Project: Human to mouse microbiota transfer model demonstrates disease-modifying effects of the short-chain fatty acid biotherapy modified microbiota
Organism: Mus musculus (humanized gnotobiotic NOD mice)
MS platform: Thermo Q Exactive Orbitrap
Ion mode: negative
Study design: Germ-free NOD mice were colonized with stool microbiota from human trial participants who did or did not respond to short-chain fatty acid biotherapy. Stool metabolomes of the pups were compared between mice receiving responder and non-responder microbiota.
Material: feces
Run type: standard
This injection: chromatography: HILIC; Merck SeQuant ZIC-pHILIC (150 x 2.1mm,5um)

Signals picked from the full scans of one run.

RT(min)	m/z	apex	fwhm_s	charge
27.15	94.992	1.7e5	5	-
27.15	286.079	1.7e5	12	-
27.15	294.135	1.5e5	8	1
27.15	162.839	1.5e5	4	-
27.15	288.909	1.4e5	6	-
27.17	256.919	3.0e6	6	-
27.17	258.916	1.1e6	7	1
27.17	334.897	1.1e6	6	1
27.17	98.025	5.3e5	11	-
27.17	166.984	4.9e5	12	-
27.17	113.036	4.5e5	13	-
27.17	125.036	3.9e5	13	1
27.17	107.025	3.5e5	12	-
27.17	137.035	3.4e5	17	-
27.17	99.020	3.3e5	13	-
27.17	157.123	3.2e5	46	1
27.17	257.918	2.9e5	6	-
27.17	330.861	1.9e5	6	-
27.17	115.051	1.8e5	15	-
27.17	123.020	1.7e5	13	-
27.17	139.051	1.7e5	8	-
27.17	126.031	1.5e5	11	-
27.17	170.997	1.4e5	10	-
27.19	94.980	2.8e7	11	-
27.19	172.958	1.6e6	9	-
27.19	154.947	6.4e5	10	-
27.19	254.882	6.3e5	6	-
27.19	122.036	5.8e5	11	-
27.19	252.884	5.8e5	6	-
27.19	97.041	3.7e5	15	-
27.19	134.973	3.4e5	9	-
27.19	108.020	3.3e5	12	-
27.19	140.046	2.8e5	11	-
27.19	96.985	2.6e5	9	-
27.19	152.046	2.5e5	12	-
27.19	250.948	2.5e5	14	-
27.19	121.029	2.4e5	36	-
27.19	113.072	2.2e5	9	-
27.19	194.940	1.9e5	8	-
27.19	173.957	1.7e5	8	-
27.19	138.031	1.7e5	13	-
27.19	332.859	1.7e5	7	-
27.19	155.997	1.4e5	8	-
27.19	154.062	1.4e5	15	-
27.20	95.980	1.6e6	10	-
27.20	96.977	1.0e6	10	-
27.20	276.931	4.2e5	7	-
27.20	328.925	2.4e5	7	-
27.20	102.056	2.1e5	12	-
27.20	406.902	1.6e5	6	-
27.20	194.906	1.5e5	7	-
27.20	162.903	1.4e5	11	-
27.22	127.051	2.4e5	15	-
27.22	94.986	2.0e5	7	-
27.22	94.974	2.0e5	8	-
27.22	140.986	1.7e5	9	-
27.23	121.041	2.2e5	18	-
27.23	298.914	1.4e5	12	-
27.25	109.041	9.9e5	17	-
27.25	136.052	6.3e5	17	1
27.25	92.025	4.0e5	21	-
27.25	148.052	4.0e5	16	-
27.25	134.036	3.4e5	15	-
27.25	91.030	2.8e5	10	-
27.25	111.056	2.4e5	18	-
27.25	230.155	2.1e5	9	-
27.25	123.056	1.9e5	22	-
27.25	164.046	1.8e5	11	-
27.25	103.015	1.5e5	22	-
27.25	105.046	1.5e5	15	-
27.25	118.041	1.5e5	19	-
27.26	172.970	3.7e5	17	-
27.26	198.954	3.4e5	14	-
27.26	175.062	1.7e5	19	-
27.26	116.928	1.5e5	31	-
27.28	137.024	2.2e5	19	-
27.28	269.212	2.2e5	13	-
27.29	199.170	2.0e6	47	1
27.29	333.025	4.2e5	19	-
27.31	94.993	6.2e5	18	-
27.31	167.058	3.6e5	28	-
27.32	150.067	2.3e5	15	-
27.32	131.036	1.9e5	22	-
27.34	167.837	1.5e5	14	-
27.36	166.054	6.2e6	33	-
27.36	132.057	3.4e5	13	-
27.36	120.057	2.7e5	12	-
27.36	163.062	2.6e5	18	-
27.36	129.092	1.6e5	21	-
27.37	106.041	3.1e6	10	1
27.37	107.036	3.9e5	9	-
27.37	91.030	3.5e5	6	-
27.37	124.051	3.3e5	22	-
27.37	110.036	3.2e5	16	-
27.37	168.050	2.9e5	30	-
27.37	145.052	2.5e5	20	-
27.37	149.047	2.1e5	17	-
27.37	138.067	1.8e5	18	-
27.37	130.041	1.8e5	18	-
27.37	162.067	1.6e5	14	-
27.37	157.051	1.6e5	20	-
27.37	177.078	1.5e5	10	-
27.37	159.067	1.5e5	25	-
27.37	121.052	1.5e5	18	-
27.37	133.052	1.4e5	20	-
27.39	235.170	8.6e5	20	-
27.39	220.147	5.0e5	27	-
27.39	206.047	2.1e5	37	-
27.39	169.834	1.7e5	10	-
27.40	288.156	5.0e5	19	-
27.40	495.322	4.7e5	21	1
27.40	276.197	4.1e5	18	-
27.40	246.150	3.8e5	17	-
27.40	250.036	2.1e5	23	-
27.40	207.139	2.1e5	7	-
27.40	213.056	1.7e5	36	-
27.40	101.061	1.5e5	25	-
27.40	206.155	1.5e5	21	-
27.42	292.192	9.3e5	23	-
27.42	309.174	2.6e5	38	-
27.42	154.087	2.5e5	25	-
27.42	715.470	1.8e5	22	-
27.42	492.871	1.7e5	19	-
27.42	286.177	1.5e5	17	-
27.43	221.155	2.1e6	26	1
27.43	531.255	4.4e5	29	1
27.43	261.137	2.9e5	19	-
27.43	160.077	2.8e5	15	-
27.43	91.022	2.6e5	41	-
27.43	512.345	2.5e5	17	-
27.43	353.200	1.7e5	32	-
27.43	339.200	1.6e5	16	-
27.43	488.877	1.6e5	14	-
27.45	250.145	4.7e5	38	-
27.45	297.243	2.4e5	41	-
27.45	490.874	2.2e5	20	-
27.45	738.512	1.5e5	18	-
27.46	255.233	2.2e7	38	1
27.46	235.121	2.0e6	25	1
27.46	281.248	1.0e6	34	-
27.46	279.233	3.0e5	35	-
27.46	274.181	2.0e5	16	-
27.46	311.169	1.9e5	41	-
27.46	239.067	1.9e5	22	-
27.48	513.329	9.7e6	57	-
27.48	283.264	8.5e6	32	1
27.48	452.332	4.7e6	65	1
27.48	678.499	2.5e6	66	1
27.48	233.154	4.3e5	27	-
27.48	325.184	1.7e5	29	-
27.49	225.161	1.0e7	29	1
27.49	739.497	7.3e6	65	-
27.49	299.259	2.5e5	39	-
27.49	206.163	2.1e5	17	-
27.49	293.195	2.0e5	20	-
27.49	120.972	1.8e5	36	-
27.49	185.106	1.6e5	9	-
27.49	371.218	1.6e5	37	-
27.49	145.123	1.5e5	29	-
27.51	94.993	5.1e5	6	-
27.51	96.960	2.4e5	53	-
27.51	282.252	2.2e5	32	-
27.52	237.124	7.2e5	43	-
27.52	762.479	2.1e5	70	-
27.52	115.076	2.1e5	51	-
27.52	198.059	1.8e5	15	-
27.52	126.905	1.7e5	29	-
27.52	255.205	1.6e5	34	-
27.52	680.505	1.4e5	25	-
27.54	451.328	1.7e7	58	-
27.54	514.325	1.2e7	71	1
27.54	227.201	9.6e6	55	1
27.54	677.496	6.1e6	65	-
27.54	740.499	3.7e6	69	1
27.54	487.305	3.1e6	59	1
27.54	205.160	1.2e6	22	-
27.54	473.310	6.7e5	67	1
27.54	381.203	5.0e5	29	1
27.54	241.217	4.0e5	35	-
27.54	138.020	3.2e5	87	-
27.54	133.066	2.3e5	19	-
27.54	714.476	1.9e5	37	-
27.54	207.150	1.6e5	24	-
27.54	226.181	1.5e5	23	-
27.54	236.174	1.5e5	14	-
27.54	220.135	1.4e5	20	-
27.55	103.040	3.4e5	62	-
27.55	699.478	3.0e5	60	1
27.57	213.186	1.4e5	43	-
27.60	269.248	2.5e5	35	-
27.60	717.482	1.8e5	39	-
27.60	263.130	1.6e5	40	-
27.62	159.084	2.4e5	21	-
27.63	106.041	1.0e6	6	-
27.63	132.057	2.1e5	5	-
27.63	145.051	1.5e5	6	-
27.65	265.148	6.9e5	41	-
27.65	225.152	1.5e5	13	-
27.69	761.477	4.2e5	67	-
27.75	271.228	2.2e5	48	-
27.77	106.041	1.4e6	4	-
27.77	107.036	3.2e5	11	-
27.77	136.051	2.0e5	4	-
27.82	94.993	2.6e5	20	-
27.85	248.973	2.0e5	21	-
28.02	334.896	3.8e5	33	-
28.03	400.867	2.5e5	30	-
28.03	312.914	1.6e5	33	-
28.09	535.288	1.6e6	49	1
28.09	90.971	2.9e5	54	-
28.11	106.041	6.4e5	5	-
28.11	107.036	1.6e5	6	-
28.19	538.291	1.6e5	43	-
28.22	495.292	1.7e5	66	-
28.26	222.915	1.4e5	37	-
28.28	123.902	7.1e5	39	-
28.28	125.900	4.8e5	41	-
28.31	713.473	3.7e5	65	-
28.31	98.967	1.9e5	13	-
28.32	288.156	4.8e5	29	1
28.32	94.993	1.6e5	24	-
28.34	531.255	4.4e5	26	1
28.34	333.025	2.2e5	11	-
28.37	114.936	8.3e5	57	-
28.37	116.934	4.3e5	56	-
28.46	103.040	2.3e5	83	-
28.52	106.041	1.6e6	10	1
28.52	109.041	3.2e5	6	-
28.52	107.036	2.2e5	6	-
28.52	145.052	1.7e5	9	-
28.52	136.051	1.6e5	5	-
28.52	93.034	1.6e5	21	-
28.52	91.030	1.5e5	4	-
28.52	132.057	1.4e5	12	-
28.64	150.002	1.3e6	19	1
28.65	167.932	3.2e5	73	-
28.85	106.041	1.3e6	4	1
28.85	107.036	1.9e5	7	-
28.93	185.963	1.6e5	146	-
29.04	146.966	1.6e6	95	-
29.17	106.041	3.2e6	4	1
29.17	109.041	5.8e5	4	-
29.17	107.036	3.5e5	4	-
29.17	136.051	3.4e5	4	-
29.17	132.057	3.2e5	4	-
29.17	145.052	3.1e5	4	-
29.17	91.030	2.8e5	4	-
29.17	163.062	2.6e5	4	-
29.17	92.025	2.3e5	4	-
29.17	130.041	2.3e5	4	-
29.17	148.052	2.0e5	5	-
29.17	123.056	1.9e5	4	-
29.17	159.067	1.9e5	4	-
29.17	120.057	1.8e5	4	-
29.17	122.036	1.7e5	4	-
29.17	111.056	1.7e5	4	-
29.17	131.036	1.7e5	4	-
29.17	150.067	1.6e5	4	-
29.17	157.051	1.6e5	4	-
29.17	171.067	1.5e5	4	-
29.17	105.046	1.5e5	5	-
29.17	133.052	1.5e5	4	-
29.17	121.052	1.5e5	4	-
29.17	134.036	1.5e5	4	-
30.66	106.041	1.8e6	4	1
30.66	109.041	3.5e5	4	-
30.66	107.036	2.2e5	4	-
30.66	136.052	1.9e5	4	-
30.66	145.052	1.6e5	4	-
30.66	163.062	1.6e5	4	-
30.66	132.057	1.6e5	4	-
30.66	91.030	1.5e5	4	-
30.66	111.056	1.4e5	4	-
30.79	109.041	3.7e5	4	-
30.79	107.036	2.9e5	4	-
30.79	121.052	2.6e5	4	-
30.79	136.052	2.1e5	4	-
30.79	132.057	1.6e5	4	-
30.79	90.971	1.4e5	18	-
